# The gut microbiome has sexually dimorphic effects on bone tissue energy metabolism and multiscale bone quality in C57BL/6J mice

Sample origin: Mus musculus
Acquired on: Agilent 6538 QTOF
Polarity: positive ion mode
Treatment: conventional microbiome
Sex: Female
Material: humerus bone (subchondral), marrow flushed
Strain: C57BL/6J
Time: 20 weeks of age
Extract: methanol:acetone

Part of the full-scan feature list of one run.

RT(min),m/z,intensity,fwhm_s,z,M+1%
15.40,110.941,1.5e3,8,-,-
15.40,175.915,1.0e3,16,-,-
15.45,126.124,2.3e3,14,-,-
15.45,141.957,2.0e3,22,-,-
15.45,148.110,1.4e3,41,-,-
15.45,214.136,1.3e3,11,-,-
15.45,158.959,1.2e3,15,-,-
15.45,289.119,1.1e3,18,-,-
15.45,226.152,1.1e3,12,-,-
15.45,250.174,1.1e3,18,-,-
15.47,116.973,1.6e3,71,-,-
15.47,110.970,1.1e3,10,-,-
15.47,123.007,8.5e2,35,-,-
15.49,218.915,1.1e3,11,-,-
15.51,138.101,6.5e3,57,-,-
15.51,120.968,2.8e3,19,-,-
15.51,102.127,1.4e3,27,-,-
15.54,138.097,6.6e3,35,-,-
15.54,137.106,2.7e3,53,-,-
15.54,152.901,1.3e3,16,-,-
15.54,120.078,1.2e3,46,-,-
15.54,134.940,9.0e2,26,-,-
15.56,136.996,2.9e3,91,-,-
15.56,305.154,1.8e3,33,-,-
15.56,100.932,1.6e3,12,-,-
15.56,215.083,1.1e3,7,-,-
15.58,166.128,1.2e3,26,-,-
15.58,104.104,9.8e2,12,-,-
15.58,100.085,8.6e2,11,-,-
15.60,110.056,1.1e3,11,-,-
15.60,305.239,1.0e3,14,-,-
15.60,298.887,6.8e2,8,-,-
15.63,108.077,2.6e3,57,-,-
15.63,138.961,1.1e3,10,-,-
15.63,239.234,1.1e3,19,-,-
15.65,184.883,2.0e3,20,-,-
15.65,132.099,1.5e3,25,-,-
15.65,114.951,1.5e3,11,-,-
15.65,162.916,1.3e3,26,-,-
15.67,285.271,2.0e3,10,-,-
15.70,114.914,1.9e3,94,-,-
15.70,289.119,1.0e3,19,-,-
15.72,214.136,1.8e3,23,-,-
15.72,132.063,1.5e3,46,-,-
15.74,150.123,2.0e3,22,-,-
15.74,126.957,1.7e3,31,-,-
15.74,220.932,1.7e3,54,-,-
15.74,111.940,1.3e3,20,-,-
15.74,291.187,9.8e2,15,-,-
15.76,110.941,2.0e3,26,-,-
15.76,139.002,1.3e3,12,-,-
15.76,212.140,1.3e3,27,-,-
15.76,114.088,1.2e3,12,-,-
15.76,140.915,8.4e2,10,-,-
15.79,128.948,1.3e3,38,-,-
15.79,148.110,1.3e3,35,-,-
15.81,139.104,9.9e2,12,-,-
15.81,265.881,9.7e2,19,-,-
15.83,160.176,1.7e3,38,-,-
15.88,108.957,2.9e3,60,-,-
15.90,137.000,2.1e3,12,-,-
15.90,215.119,1.8e3,33,-,-
15.90,102.937,1.3e3,15,-,-
15.90,126.062,1.1e3,18,-,-
15.92,111.943,1.6e3,20,-,-
15.92,305.148,1.5e3,12,-,-
15.92,175.915,1.1e3,22,-,-
15.95,205.905,2.0e3,25,-,-
15.95,141.957,1.7e3,8,-,-
15.95,220.932,1.3e3,11,-,-
15.95,124.152,1.1e3,23,-,-
15.95,121.086,7.2e2,10,-,-
15.97,105.940,1.4e3,10,-,-
15.97,277.210,1.2e3,20,-,-
15.97,174.874,8.6e2,19,-,-
16.01,214.915,2.8e3,61,-,-
16.01,161.977,1.7e3,11,-,-
16.04,126.124,2.5e3,35,-,-
16.04,100.939,1.5e3,10,-,-
16.04,128.948,9.9e2,10,-,-
16.06,141.953,2.1e3,8,-,-
16.06,123.966,1.8e3,8,-,-
16.06,102.127,1.6e3,23,-,-
16.10,150.123,2.4e3,12,-,-
16.10,305.154,1.9e3,23,-,-
16.10,132.099,1.5e3,20,-,-
16.10,289.119,9.4e2,8,-,-
16.13,301.134,1.9e3,191,-,-
16.13,158.972,1.6e3,18,-,-
16.15,285.276,1.8e3,29,-,-
16.15,295.188,1.3e3,80,-,-
16.17,220.927,2.0e3,11,-,-
16.17,160.176,1.2e3,7,-,-
16.19,114.955,1.9e3,49,-,-
16.19,110.974,1.4e3,7,-,-
16.22,120.964,2.4e3,14,-,-
16.22,231.905,2.1e3,20,-,-
16.22,297.164,1.2e3,27,-,-
16.22,110.056,1.2e3,23,-,-
16.24,130.155,1.7e3,44,-,-
16.24,111.940,1.4e3,10,-,-
16.24,218.915,1.4e3,20,-,-
16.24,239.234,1.3e3,16,-,-
16.24,259.108,7.3e2,12,-,-
16.26,152.901,1.3e3,14,-,-
16.26,282.902,9.1e2,12,-,-
16.29,158.976,1.6e3,20,-,-
16.29,245.095,1.5e3,26,-,-
16.29,134.093,1.5e3,71,-,-
16.29,126.997,1.3e3,8,-,-
16.31,134.940,1.5e3,35,-,-
16.31,161.977,1.5e3,14,-,-
16.33,369.345,9.1e2,19,-,-
16.35,193.972,1.1e3,11,-,-
16.38,214.136,1.4e3,19,-,-
16.38,158.959,1.2e3,19,-,-
16.38,305.239,1.0e3,29,-,-
16.38,134.988,1.0e3,38,-,-
16.40,138.101,5.4e3,10,-,-
16.40,240.953,1.9e3,53,-,-
16.40,137.102,1.8e3,8,-,-
16.40,262.918,1.3e3,12,-,-
16.40,250.174,9.3e2,14,-,-
16.42,217.097,4.0e3,18,-,-
16.42,425.210,1.1e3,31,-,-
16.42,102.088,9.3e2,8,-,-
16.47,141.953,3.1e3,30,-,-
16.47,100.939,1.5e3,11,-,-
16.47,120.078,1.4e3,38,-,-
16.47,110.970,1.2e3,5,-,-
16.47,126.062,1.1e3,14,-,-
16.47,109.987,1.0e3,37,-,-
16.47,269.129,8.4e2,20,-,-
16.47,342.231,8.2e2,11,-,-
16.49,143.995,2.4e3,84,-,-
16.49,130.982,1.7e3,27,-,-
16.49,220.927,1.4e3,11,-,-
16.49,441.294,8.6e2,14,-,-
16.51,158.972,2.6e3,11,-,-
16.51,114.951,2.1e3,12,-,-
16.51,195.909,1.1e3,5,-,-
16.51,220.875,1.1e3,12,-,-
16.51,104.104,9.6e2,42,-,-
16.54,297.164,1.3e3,18,-,-
16.54,134.891,1.2e3,8,-,-
16.54,156.957,7.5e2,14,-,-
16.56,140.981,1.1e3,8,-,-
16.56,166.128,1.0e3,12,-,-
16.58,126.965,1.7e3,29,-,-
16.58,239.234,1.4e3,27,-,-
16.60,193.991,1.2e3,60,-,-
16.63,105.940,1.5e3,15,-,-
16.63,214.136,1.4e3,5,-,-
16.63,291.187,9.7e2,25,-,-
16.65,120.964,3.0e3,23,-,-
16.65,102.937,1.9e3,29,-,-
16.65,137.102,1.7e3,10,-,-
16.67,113.935,9.4e2,12,-,-
16.69,217.097,4.2e3,12,-,-
16.69,178.024,1.3e3,37,-,-
16.69,420.832,9.2e2,20,-,-
16.72,245.095,1.4e3,34,-,-
16.74,164.992,1.7e3,42,-,-
16.74,133.004,1.2e3,23,-,-
16.74,224.909,1.1e3,14,-,-
16.74,162.916,1.1e3,8,-,-
16.74,102.007,9.4e2,10,-,-
16.76,297.158,9.0e2,12,-,-
16.76,124.148,7.5e2,12,-,-
16.79,132.099,1.7e3,38,-,-
16.81,158.976,2.3e3,16,-,-
16.81,148.906,1.2e3,12,-,-
16.81,126.062,1.1e3,7,-,-
16.83,217.103,3.8e3,8,-,-
16.85,138.101,4.0e3,15,-,-
16.85,111.943,1.6e3,19,-,-
16.85,128.948,1.4e3,22,-,-
16.85,112.109,1.1e3,16,-,-
16.88,220.932,1.8e3,74,-,-
16.88,262.918,1.2e3,18,-,-
16.88,134.891,1.1e3,14,-,-
16.88,300.910,1.1e3,18,-,-
16.90,120.949,1.6e3,29,-,-
16.90,130.155,1.4e3,19,-,-
16.90,425.210,1.1e3,14,-,-
16.90,149.042,9.0e2,14,-,-
16.92,243.936,1.3e3,52,-,-
16.92,120.078,1.3e3,20,-,-
16.92,231.249,1.2e3,12,-,-
16.92,110.056,1.0e3,10,-,-
16.94,297.164,1.2e3,16,-,-
16.97,105.940,1.7e3,15,-,-
16.97,248.893,1.7e3,35,-,-
16.97,126.997,1.4e3,41,-,-
16.97,138.961,1.2e3,16,-,-
16.97,267.113,1.2e3,15,-,-
16.97,114.010,9.9e2,19,-,-
16.97,224.909,8.2e2,16,-,-
16.99,120.968,3.1e3,27,-,-
17.01,258.247,1.0e3,14,-,-
17.03,158.972,1.7e3,18,-,-
17.03,193.923,1.2e3,8,-,-
17.06,102.940,1.6e3,12,-,-
17.08,124.959,3.2e3,15,-,-
17.10,147.028,3.3e3,173,-,-
17.10,116.992,1.7e3,67,-,-
17.10,102.127,1.4e3,25,-,-
17.13,195.909,1.6e3,42,-,-
17.13,140.915,1.3e3,10,-,-
17.15,162.916,1.2e3,12,-,-
17.15,288.918,1.0e3,10,-,-
17.15,149.042,1.0e3,19,-,-
17.15,134.093,1.0e3,18,-,-
17.17,100.074,1.4e3,8,-,-
17.17,130.982,1.4e3,40,-,-
17.19,231.249,1.4e3,14,-,-
17.19,110.956,1.2e3,10,-,-
17.19,133.004,1.2e3,15,-,-
17.19,160.176,1.0e3,14,-,-
17.22,158.976,2.4e3,26,-,-
17.22,175.915,1.5e3,16,-,-
17.22,110.056,1.2e3,10,-,-
17.26,136.057,3.9e3,143,-,-
17.26,150.123,1.5e3,26,-,-
17.26,117.931,1.4e3,12,-,-
17.26,144.990,1.1e3,8,-,-
17.28,130.155,1.8e3,31,-,-
17.28,248.893,1.5e3,25,-,-
17.28,218.915,1.4e3,46,-,-
17.31,120.964,5.1e3,50,-,-
17.31,106.047,2.3e3,357,-,-
17.31,140.915,1.6e3,25,-,-
17.31,297.164,1.5e3,8,-,-
17.31,120.949,1.3e3,7,-,-
17.31,305.148,1.3e3,11,-,-
17.31,114.914,1.1e3,18,-,-
17.31,250.174,1.1e3,16,-,-
17.33,141.953,3.5e3,35,-,-
17.33,295.188,1.4e3,29,-,-
17.33,111.011,1.3e3,23,-,-
17.35,120.968,4.5e3,15,-,-
17.35,130.922,1.5e3,27,-,-
17.35,420.832,1.2e3,15,-,-
17.35,214.136,1.0e3,25,-,-
17.38,126.957,1.3e3,20,-,-
17.42,244.915,3.8e3,233,-,-
17.44,141.957,3.3e3,5,-,-
17.44,114.951,2.6e3,14,-,-
17.44,193.923,1.4e3,8,-,-
17.47,114.955,2.7e3,40,-,-
17.47,240.953,2.4e3,33,-,-
17.47,158.959,1.6e3,34,-,-
17.47,243.936,1.2e3,19,-,-
17.49,353.263,2.8e3,133,-,-
17.49,100.939,2.2e3,16,-,-
17.49,105.068,1.2e3,10,-,-
17.49,414.266,1.1e3,14,-,-
17.51,138.101,3.5e3,14,-,-
17.51,220.927,1.7e3,12,-,-
17.51,134.988,1.1e3,30,-,-
17.53,102.937,1.8e3,38,-,-
17.53,150.908,9.4e2,12,-,-
17.56,217.103,4.4e3,40,-,-
17.56,137.106,1.7e3,23,-,-
17.56,231.900,1.4e3,16,-,-
17.56,162.916,9.8e2,10,-,-
17.58,226.901,2.1e3,112,-,-
17.58,146.077,1.4e3,8,-,-
17.58,291.187,1.2e3,15,-,-
17.58,297.164,1.1e3,10,-,-
17.60,193.928,1.4e3,7,-,-
17.60,250.174,1.3e3,15,-,-
17.62,112.987,1.4e3,15,-,-
17.62,425.210,9.6e2,11,-,-
17.65,239.234,1.5e3,31,-,-
17.65,204.884,1.4e3,19,-,-
17.67,246.857,1.2e3,7,-,-
17.69,168.933,3.6e3,193,-,-
17.69,113.939,1.3e3,11,-,-
17.72,215.119,1.6e3,31,-,-
17.72,150.933,1.2e3,11,-,-
17.72,1543.935,1.1e3,12,-,-
17.74,217.097,4.6e3,15,-,-
17.74,114.951,2.7e3,10,-,-
17.74,111.011,1.7e3,14,-,-
17.74,231.905,1.7e3,38,-,-
17.74,231.249,1.1e3,16,-,-
17.76,99.998,2.1e3,304,-,-
17.76,134.988,1.8e3,23,-,-
17.76,158.946,1.4e3,22,-,-
17.76,133.004,1.2e3,25,-,-
17.78,138.101,3.3e3,14,-,-
17.78,353.256,2.1e3,11,-,-
17.78,198.909,1.9e3,75,-,-
17.78,297.158,1.5e3,15,-,-
17.78,160.176,1.1e3,15,-,-
17.81,141.953,4.9e3,23,-,-
17.81,193.928,1.9e3,22,-,-
17.81,110.067,1.6e3,20,-,-
17.81,178.024,1.6e3,44,-,-
17.83,114.914,1.4e3,42,-,-
17.83,124.036,1.3e3,10,-,-
17.83,114.088,1.3e3,26,-,-
17.83,123.135,1.0e3,29,-,-
17.85,220.932,1.7e3,14,-,-
17.85,102.127,1.7e3,22,-,-
17.85,137.102,1.7e3,7,-,-
17.87,158.976,2.8e3,14,-,-
17.87,138.961,1.7e3,38,-,-
17.87,105.008,1.5e3,33,-,-
17.90,118.907,2.8e3,14,-,-
17.90,143.995,2.2e3,64,-,-
17.90,294.896,1.9e3,191,-,-
17.90,113.935,1.0e3,7,-,-
17.90,277.210,9.7e2,8,-,-
17.92,130.978,2.1e3,35,-,-
17.92,1543.933,8.5e2,8,-,-
17.94,107.006,3.3e3,23,-,-
17.94,295.188,1.3e3,23,-,-
17.97,123.054,3.8e3,234,-,-
17.97,124.012,2.5e3,80,-,-
17.97,110.956,1.7e3,12,-,-
17.97,305.154,1.7e3,46,-,-
17.97,104.051,9.6e2,7,-,-
17.99,137.106,1.8e3,7,-,-
17.99,110.056,1.2e3,26,-,-
18.01,240.953,1.9e3,12,-,-
18.03,166.936,3.7e3,212,-,-
18.03,102.940,1.7e3,10,-,-
18.03,111.011,1.6e3,48,-,-
18.03,297.164,9.8e2,34,-,-
18.06,111.940,2.0e3,60,-,-
18.06,126.961,1.8e3,20,-,-
18.06,305.148,1.6e3,19,-,-
18.06,144.990,1.1e3,12,-,-
18.08,353.263,2.4e3,22,-,-
18.08,130.982,2.1e3,25,-,-
18.08,120.952,1.5e3,8,-,-
18.08,112.987,1.3e3,8,-,-
18.10,164.925,1.5e3,12,-,-
18.10,295.188,1.3e3,18,-,-
18.10,204.889,1.1e3,12,-,-
18.12,285.271,2.2e3,56,-,-
18.12,110.970,1.6e3,27,-,-
18.12,110.067,1.4e3,30,-,-
18.15,130.978,1.9e3,16,-,-
18.15,158.959,1.7e3,30,-,-
18.15,215.119,1.4e3,25,-,-
18.17,161.977,2.5e3,93,-,-
18.17,243.936,1.5e3,26,-,-
18.17,120.078,1.3e3,27,-,-
18.19,217.097,4.2e3,14,-,-
18.19,117.931,2.5e3,23,-,-
18.19,381.291,1.7e3,75,-,-
18.19,305.239,1.3e3,29,-,-
18.19,205.905,1.2e3,27,-,-
18.22,193.972,1.4e3,11,-,-
18.24,132.099,1.5e3,29,-,-
18.24,114.088,1.4e3,14,-,-
18.24,266.954,1.3e3,37,-,-
18.26,201.883,1.5e3,53,-,-
18.26,148.906,1.3e3,26,-,-
18.26,277.210,1.1e3,14,-,-
18.28,126.124,2.3e3,48,-,-
18.28,160.176,1.7e3,12,-,-
18.28,126.062,1.4e3,14,-,-
18.31,146.077,1.3e3,22,-,-
18.31,124.132,9.9e2,14,-,-
18.33,177.950,1.1e3,14,-,-
18.35,240.958,2.4e3,15,-,-
18.35,226.906,1.6e3,8,-,-
18.35,137.106,1.3e3,20,-,-
18.35,142.945,1.2e3,8,-,-
18.37,100.074,1.4e3,11,-,-
18.37,204.889,1.4e3,30,-,-
18.37,123.027,1.1e3,12,-,-
18.40,110.970,1.9e3,31,-,-
18.40,231.900,1.8e3,14,-,-
18.42,270.912,2.0e3,140,-,-
18.42,240.953,1.9e3,12,-,-
18.42,156.957,1.5e3,23,-,-
18.42,172.856,1.4e3,19,-,-
18.42,116.947,1.4e3,11,-,-
18.42,231.905,1.4e3,27,-,-
18.44,140.915,1.5e3,15,-,-
18.46,193.972,1.5e3,8,-,-
18.46,1521.953,1.2e3,230,-,-
18.49,342.231,1.0e3,14,-,-
18.51,181.981,6.8e3,199,-,-
18.51,115.975,3.6e3,188,-,-
18.53,240.958,2.1e3,29,-,-
18.53,161.981,1.8e3,14,-,-
18.53,425.210,1.4e3,11,-,-
18.53,120.078,1.1e3,10,-,-
18.56,120.949,1.8e3,37,-,-
18.56,381.291,1.4e3,44,-,-
18.58,136.996,6.7e3,223,-,-
18.58,220.932,2.4e3,72,-,-
18.58,193.928,2.2e3,19,-,-
18.58,209.978,1.4e3,30,-,-
